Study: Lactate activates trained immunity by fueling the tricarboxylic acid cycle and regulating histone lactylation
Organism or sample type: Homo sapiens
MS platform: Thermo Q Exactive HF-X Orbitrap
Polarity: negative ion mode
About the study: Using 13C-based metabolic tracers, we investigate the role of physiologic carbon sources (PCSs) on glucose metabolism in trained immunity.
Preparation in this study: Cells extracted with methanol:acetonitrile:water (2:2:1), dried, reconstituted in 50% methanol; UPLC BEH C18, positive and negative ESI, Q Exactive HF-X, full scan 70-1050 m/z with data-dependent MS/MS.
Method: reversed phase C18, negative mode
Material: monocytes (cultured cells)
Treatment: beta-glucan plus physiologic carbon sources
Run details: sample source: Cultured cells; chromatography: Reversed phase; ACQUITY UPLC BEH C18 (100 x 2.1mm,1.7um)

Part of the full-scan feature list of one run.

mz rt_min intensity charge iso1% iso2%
147.0453 2.52 1.2e5 1 9 4
289.9440 2.52 2.1e4 - - -
291.9411 2.52 1.4e4 - - -
276.0544 2.52 9.8e3 - - -
112.0517 2.53 1.4e5 - - -
88.0404 2.53 5.0e4 - - -
294.0293 2.53 3.4e4 1 16 -
172.0986 2.53 2.4e4 - - -
156.0668 2.53 1.9e4 - - -
233.0123 2.54 2.8e4 - - -
351.1325 2.54 1.3e4 - - -
145.0409 2.54 1.2e4 - - -
174.0408 2.54 9.8e3 - - -
189.0306 2.55 1.1e4 - - -
266.0700 2.55 8.3e4 - - -
145.0507 2.55 4.0e4 - - -
239.1035 2.55 1.1e4 - - -
218.9967 2.56 2.5e4 - - -
283.0580 2.57 9.8e3 - - -
408.0828 2.59 1.5e4 - - -
451.1015 2.59 1.4e4 - - -
284.0653 2.60 2.3e4 - - -
70.7683 2.60 2.1e4 - - -
536.1294 2.60 1.6e4 - - -
387.0419 2.60 1.5e4 - - -
483.0385 2.60 1.1e4 - - -
135.0313 2.60 2.8e4 - - -
240.0004 2.60 2.3e4 - - -
309.0646 2.60 1.5e4 - - -
122.0248 2.61 6.6e4 - - -
231.0443 2.61 1.0e4 - - -
124.0074 2.62 1.4e5 - - -
222.0440 2.62 1.2e4 - - -
112.9857 2.64 7.9e4 - - -
140.9862 2.64 3.5e4 - - -
172.9580 2.65 2.3e5 - - -
187.0976 2.65 1.2e5 1 10 -
158.0824 2.65 5.5e4 - - -
145.0507 2.65 3.5e4 1 10 -
399.0535 2.65 3.0e4 1 13 -
